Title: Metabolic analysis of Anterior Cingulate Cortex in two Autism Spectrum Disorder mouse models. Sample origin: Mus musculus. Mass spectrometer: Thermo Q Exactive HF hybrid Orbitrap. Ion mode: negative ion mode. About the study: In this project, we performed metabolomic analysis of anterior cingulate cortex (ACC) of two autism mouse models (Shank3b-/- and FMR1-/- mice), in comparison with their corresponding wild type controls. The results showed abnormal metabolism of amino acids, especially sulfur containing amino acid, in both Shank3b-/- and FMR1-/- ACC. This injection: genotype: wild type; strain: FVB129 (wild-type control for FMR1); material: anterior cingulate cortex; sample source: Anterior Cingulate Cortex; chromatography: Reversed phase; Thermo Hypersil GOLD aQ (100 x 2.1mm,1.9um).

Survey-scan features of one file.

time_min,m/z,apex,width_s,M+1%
0.03,159.011,2.1e5,4,-
0.03,101.006,1.5e5,3,-
0.03,105.020,1.4e5,3,-
0.03,189.022,1.0e5,4,-
0.03,173.027,1.0e5,3,-
0.08,105.020,1.6e5,2,-
0.08,177.022,1.6e5,5,-
0.09,145.032,2.0e5,2,4
0.09,149.010,1.6e5,4,-
0.09,175.006,1.2e5,2,-
0.09,175.042,1.0e5,3,-
0.11,164.896,9.6e5,1,-
0.11,141.018,5.7e5,1,-
0.11,100.926,2.3e5,1,-
0.11,132.924,1.8e5,2,-
0.11,303.234,1.3e5,1,-
0.11,118.927,1.1e5,1,-
0.17,101.061,3.1e5,4,-
0.19,162.894,6.3e5,1,-
0.19,116.929,5.7e5,1,-
0.19,160.893,4.2e5,2,-
0.19,115.921,2.2e5,1,-
0.23,116.929,6.9e5,2,-
0.23,115.921,3.8e5,2,-
0.23,162.894,2.7e5,2,-
0.23,160.893,1.9e5,2,-
0.23,141.018,1.3e5,2,-
0.32,116.929,7.1e5,1,-
0.32,162.894,3.4e5,1,-
0.32,160.893,2.3e5,2,-
0.32,159.894,2.2e5,1,-
0.32,141.018,1.9e5,1,-
0.32,156.895,1.8e5,1,-
0.32,115.921,1.7e5,1,-
0.32,164.896,1.4e5,2,-
0.35,402.085,1.8e5,14,-
0.36,149.010,1.8e5,26,-
0.39,162.894,7.9e5,3,-
0.39,159.894,5.1e5,2,-
0.39,160.893,5.1e5,2,-
0.39,156.895,4.8e5,2,-
0.39,115.921,4.0e5,2,-
0.39,161.895,2.9e5,2,-
0.39,117.929,1.2e5,2,-
0.43,116.929,4.6e5,1,-
0.43,115.921,2.0e5,1,-
0.43,159.894,1.2e5,2,-
0.43,160.893,1.1e5,2,-
0.43,141.018,1.1e5,2,-
0.43,156.895,1.1e5,1,-
0.49,141.017,5.5e5,1,-
0.49,101.061,4.5e5,7,-
0.49,156.895,3.6e5,1,-
0.49,132.924,1.7e5,1,-
0.49,117.929,1.6e5,1,-
0.52,201.905,6.8e5,2,-
0.52,202.904,6.8e5,2,-
0.52,200.904,4.0e5,2,-
0.52,164.890,2.6e5,2,-
0.52,204.905,1.2e6,2,-
0.52,204.943,8.5e5,2,-
0.52,221.025,7.5e5,2,-
0.52,200.859,6.7e5,2,-
0.52,198.906,6.3e5,2,-
0.52,161.936,6.0e5,2,-
0.52,131.014,5.2e5,2,-
0.52,141.929,5.0e5,2,-
0.52,206.907,4.4e5,2,-
0.52,203.947,4.1e5,2,-
0.52,203.905,3.8e5,2,-
0.52,133.010,2.5e5,3,-
0.52,143.926,2.1e5,2,-
0.52,179.015,1.7e5,5,-
0.52,206.901,1.6e5,2,-
0.52,303.234,1.4e5,2,-
0.52,176.910,1.4e5,2,-
0.52,176.931,1.2e5,3,-
0.53,192.966,8.6e5,1,-
0.54,148.939,1.6e5,4,-
0.54,209.948,1.4e5,4,-
0.54,106.929,1.2e5,2,-
0.54,163.953,1.2e5,6,-
0.55,116.921,1.1e6,2,-
0.55,100.934,1.0e6,2,-
0.55,130.945,9.6e5,4,-
0.55,132.924,5.5e5,2,-
0.55,113.927,3.9e5,2,-
0.55,100.926,3.5e5,3,-
0.55,218.959,3.4e5,6,-
0.55,117.920,2.5e5,2,-
0.55,270.943,2.3e5,3,-
0.55,232.976,2.0e5,11,-
0.55,210.922,1.9e5,3,-
0.55,408.832,1.9e5,3,-
0.55,131.945,1.4e5,2,-
0.55,495.936,1.3e5,2,-
0.55,213.927,1.2e5,7,-
0.55,150.891,1.1e5,4,-
0.55,399.981,1.1e5,3,-
0.56,117.929,1.0e6,19,-
0.56,233.868,9.2e5,4,-
0.56,449.899,7.7e5,4,-
0.56,232.870,4.7e5,5,-
0.56,229.930,3.3e5,31,-
0.56,433.887,2.9e5,4,-
0.56,389.877,2.7e5,5,-
0.56,434.885,2.2e5,5,-
0.56,167.930,2.1e5,10,-
0.56,432.889,2.0e5,3,-
0.56,234.867,1.6e5,4,-
0.56,353.944,1.5e5,5,-
0.56,470.883,1.4e5,4,-
0.56,303.962,1.2e5,9,-
0.56,272.940,1.1e5,5,-
0.56,151.899,1.1e5,5,-
0.56,347.877,1.1e5,4,-
0.56,149.919,1.0e5,3,-
0.56,213.909,1.0e5,5,-
0.56,435.883,1.0e5,4,-
0.56,550.826,9.9e4,3,-
0.56,257.926,9.8e4,33,-
0.56,393.964,9.7e4,3,-
0.58,184.896,1.5e5,12,-
0.62,116.931,1.1e5,3,-
0.63,146.025,8.4e5,24,8
0.63,129.093,1.7e5,38,-
0.63,116.906,9.9e4,11,-
0.64,236.043,2.3e5,3,-
0.64,236.035,1.9e5,2,-
0.64,235.044,1.7e5,3,-
0.67,235.905,1.9e5,2,-
0.67,235.037,1.2e5,4,-
0.72,171.021,2.2e5,100,-
0.74,204.031,4.9e5,65,-
0.75,235.906,2.4e5,5,-
0.75,255.227,1.4e5,5,-
0.78,236.044,9.8e4,4,-
0.78,236.036,1.5e5,3,-
0.79,234.908,1.4e5,5,-
0.81,234.914,1.4e5,3,-
0.82,280.237,1.5e5,34,-
0.84,235.906,2.2e5,2,-
0.84,234.908,1.3e5,2,-
0.85,121.030,6.8e5,27,-
0.85,235.911,2.3e5,4,-
0.88,235.909,2.6e5,4,-
0.88,236.036,1.8e5,1,-
0.88,234.912,1.6e5,5,-
0.88,235.037,1.1e5,3,-
0.89,117.929,6.5e5,3,-
0.89,127.002,1.3e5,35,-
0.90,241.218,1.3e5,34,20
0.90,235.905,1.8e5,1,-
0.90,234.908,1.1e5,1,-
0.91,116.951,1.1e5,7,-
0.91,171.140,1.8e5,38,-
0.93,236.037,2.5e5,2,-
0.95,235.913,1.8e5,4,-
0.95,234.914,1.5e5,1,-
0.97,234.910,1.5e5,1,-
0.97,235.038,1.1e5,1,-
0.97,116.906,1.0e5,1,-
0.98,201.026,5.5e5,30,-
0.99,236.042,2.1e5,2,-
0.99,235.044,1.2e5,2,-
0.99,235.042,1.7e5,7,-
1.01,121.030,6.7e5,44,-
1.01,236.040,2.9e5,9,-
1.01,287.995,2.2e5,35,-
1.01,235.913,1.4e5,2,-
1.01,257.240,1.0e5,33,-
1.03,235.910,2.7e5,7,-
1.03,234.913,1.6e5,6,-
1.03,217.004,2.7e5,36,-
1.04,116.952,1.3e5,5,-
1.04,240.052,1.1e5,5,-
1.05,320.063,4.5e5,5,-
1.05,302.052,3.7e5,5,13
1.06,142.925,6.9e5,35,-
1.06,118.925,3.2e5,25,-
1.06,118.927,2.6e5,16,-
1.06,512.846,1.7e5,4,36
1.06,285.889,1.3e5,35,-
1.06,240.871,1.3e5,7,-
1.06,390.116,1.3e5,4,-
1.06,376.101,1.1e5,4,-
1.07,117.929,1.1e6,14,8
1.07,394.909,1.1e6,4,-
1.07,238.913,9.7e5,4,-
1.07,360.002,7.2e5,4,10
1.07,360.972,5.6e5,5,-
1.07,396.904,4.1e5,4,18
1.07,404.132,3.6e5,5,-
1.07,316.891,3.3e5,3,21
1.07,195.906,2.6e5,4,-
1.07,237.917,2.3e5,4,-
1.07,239.913,2.3e5,4,-
1.07,240.909,2.0e5,4,-
1.07,511.848,1.7e5,3,-
1.07,419.025,1.4e5,4,-
1.07,438.915,1.3e5,5,-
1.07,454.931,1.1e5,4,-
1.07,359.004,1.1e5,5,-
1.07,237.872,9.8e4,4,-
1.07,422.089,9.8e4,3,-
1.09,159.940,8.3e5,24,-
1.09,364.876,8.1e5,4,-
1.09,362.881,5.3e5,4,-
1.09,114.934,5.1e5,15,-
1.09,365.874,4.4e5,4,35
1.09,217.854,3.2e5,4,-
1.09,325.066,2.8e5,6,-
1.09,308.979,2.7e5,5,-
1.09,328.943,2.7e5,3,-
1.09,320.979,2.6e5,5,-
1.09,380.016,2.0e5,5,-
1.09,106.929,1.6e5,4,-
1.09,497.067,1.5e5,4,-
1.09,156.945,1.4e5,6,-
1.09,214.860,1.3e5,4,-
1.09,587.936,1.1e5,3,-
1.09,289.069,1.1e5,4,-
1.09,330.938,1.0e5,3,-
1.09,293.943,9.9e4,3,-
1.09,271.058,9.8e4,3,-
1.09,631.058,9.6e4,3,-
1.10,203.948,1.0e6,4,-
1.10,294.994,8.2e5,4,-
1.10,301.925,4.4e5,4,-
1.10,202.950,3.6e5,4,-
1.10,247.937,3.2e5,4,-
1.10,217.017,3.0e5,4,-
1.10,579.028,2.2e5,4,-
1.10,525.020,2.0e5,4,-
1.10,282.253,1.9e5,34,-
1.10,283.914,1.8e5,3,-
1.10,329.941,1.6e5,3,-
1.10,292.945,1.3e5,3,-
1.10,289.948,1.2e5,3,-
1.10,423.900,1.2e5,3,-
1.10,107.927,1.1e5,5,-
1.10,174.934,1.1e5,10,-
1.12,249.953,1.1e6,4,-
1.12,213.900,5.8e5,3,-
1.12,332.007,5.1e5,3,-
1.12,331.009,3.6e5,3,-
1.12,214.929,3.3e5,3,-
1.12,236.988,3.2e5,3,-
1.12,170.940,2.8e5,3,-
1.12,212.902,2.8e5,3,-
1.12,229.047,2.6e5,4,-
1.12,168.912,2.4e5,3,-
1.12,169.910,2.3e5,4,-
1.12,380.962,2.1e5,3,-
1.12,100.934,2.1e5,5,-
1.12,318.095,1.7e5,4,-
1.12,116.921,1.6e5,15,-
1.12,338.067,1.4e5,3,-
1.12,273.002,1.1e5,4,-
1.12,207.943,1.0e5,4,-
1.13,401.051,1.1e6,3,-
1.13,261.073,9.9e5,5,-
1.13,271.972,9.8e5,4,-
1.13,364.981,7.9e5,3,-
1.13,219.012,7.3e5,3,-
1.13,422.986,6.9e5,3,-
1.13,248.956,5.8e5,4,-
1.13,363.983,5.4e5,4,-
1.13,423.984,5.1e5,3,-
1.13,272.009,4.6e5,3,-
1.13,247.058,3.9e5,5,-
1.13,289.962,3.6e5,4,-
1.13,243.063,3.6e5,4,-
1.13,257.078,3.5e5,5,-
1.13,211.966,3.3e5,3,-
1.13,332.111,3.2e5,4,-
1.13,348.105,2.2e5,4,-
1.13,250.951,2.0e5,3,-
1.13,282.917,1.3e5,4,-
1.13,578.902,1.2e5,3,-
1.13,297.244,1.1e5,33,-
1.14,319.044,1.1e6,4,-
1.14,356.990,8.6e5,3,-
1.14,282.954,8.5e5,2,-
1.14,405.009,8.2e5,3,-
1.14,264.943,7.6e5,2,-
1.14,327.938,6.9e5,2,-
1.14,306.941,6.8e5,4,-
1.14,291.977,6.3e5,4,-
1.14,434.072,6.2e5,3,-
1.14,389.954,6.1e5,3,-
1.14,344.917,5.8e5,5,-
1.14,293.991,5.3e5,3,-
1.14,210.992,5.2e5,3,-
1.14,174.055,5.0e5,6,-
1.14,269.917,3.8e5,3,-
1.14,180.901,3.7e5,3,-
1.14,207.015,3.7e5,3,-
1.14,267.901,3.0e5,3,-
1.14,179.892,2.9e5,3,-
1.14,182.997,2.7e5,3,-
1.14,336.016,2.3e5,3,-
1.14,462.068,2.2e5,3,-
1.14,175.933,1.9e5,3,-
1.14,498.935,1.4e5,3,-
1.15,197.895,8.8e5,3,-
1.15,344.040,8.7e5,3,-
1.15,363.997,8.1e5,2,-
1.15,426.913,6.7e5,2,-
1.15,358.948,6.5e5,3,-
1.15,179.885,6.0e5,3,-
1.15,212.911,5.7e5,5,-
1.15,330.045,5.5e5,4,-
1.15,429.022,4.7e5,2,-
1.15,407.028,4.7e5,2,-
1.15,362.999,3.7e5,2,-
1.15,174.947,2.8e5,3,-
1.15,404.061,2.7e5,2,-
1.15,554.124,2.6e5,3,-
1.15,199.002,2.2e5,7,-
1.15,368.024,2.0e5,3,-
1.16,336.002,1.0e6,3,-
1.16,599.099,9.3e5,4,-
1.16,158.926,9.2e5,3,-
1.16,285.927,9.0e5,3,-
1.16,266.968,8.2e5,3,-
1.16,326.991,7.6e5,3,-
1.16,272.018,7.4e5,3,-
1.16,299.943,7.2e5,3,-
1.16,378.013,6.8e5,4,-
1.16,348.972,6.6e5,3,-
1.16,175.038,6.4e5,6,-
1.16,475.991,6.4e5,3,-
1.16,112.041,6.3e5,6,-
1.16,288.950,6.1e5,3,-
1.16,262.985,6.1e5,5,-
1.16,196.023,5.1e5,5,-
1.16,247.971,4.6e5,4,-
1.16,256.045,4.4e5,4,-
1.16,241.060,4.3e5,3,-
1.16,387.045,4.2e5,3,-
1.16,261.987,3.8e5,4,-
1.16,140.977,3.6e5,4,-
1.16,171.007,3.4e5,4,-
1.16,366.021,3.0e5,2,-
1.16,617.109,2.9e5,4,-
1.16,456.054,2.9e5,2,-
1.16,189.052,2.8e5,2,-
1.16,297.072,2.7e5,4,-
1.16,275.126,2.6e5,3,-
1.16,350.017,2.5e5,5,-
1.16,211.002,2.4e5,11,-
1.16,243.028,1.6e5,3,-
1.17,280.037,1.1e6,4,-
1.17,357.948,1.1e6,3,-
1.17,318.878,1.1e6,3,-
1.17,300.050,1.0e6,5,-
1.17,315.982,9.9e5,3,-
1.17,333.060,9.1e5,5,-
1.17,309.048,8.4e5,4,-
1.17,230.008,8.0e5,3,-
1.17,337.043,8.0e5,3,-
1.17,309.975,7.4e5,3,-
1.17,214.034,6.8e5,4,-
1.17,295.032,6.7e5,4,-
1.17,273.039,5.6e5,4,-
1.17,391.033,5.4e5,3,-
1.17,345.035,5.1e5,3,-
1.17,275.945,5.0e5,3,-
1.17,407.950,4.9e5,3,-
1.17,222.015,4.5e5,6,-
1.17,277.033,4.0e5,4,-
1.17,359.051,3.6e5,3,-
1.17,368.060,3.4e5,4,-
1.17,311.098,3.4e5,3,-
1.17,420.900,2.9e5,5,-
1.17,233.078,2.8e5,4,-
1.17,241.013,2.8e5,5,-
1.17,260.089,2.8e5,4,-
1.17,219.063,2.6e5,3,-
1.17,399.995,2.6e5,3,-
1.17,303.013,2.5e5,4,-
1.17,133.028,2.4e5,3,-
1.17,205.036,1.9e5,4,-
1.17,364.946,1.9e5,4,-
1.18,188.057,9.3e5,5,-
1.18,267.964,8.8e5,3,-
1.18,401.939,8.8e5,3,-
1.18,317.040,8.4e5,4,-
1.18,341.944,8.2e5,3,-
1.18,289.946,8.0e5,4,-
1.18,331.957,7.2e5,3,-
1.18,228.050,6.7e5,5,-
1.18,331.056,6.4e5,3,-
1.18,447.064,6.3e5,4,-
1.18,339.022,5.9e5,3,-
1.18,236.016,3.8e5,4,-
1.18,353.038,3.8e5,4,-
1.18,405.051,3.8e5,4,-
1.18,303.024,3.7e5,3,-
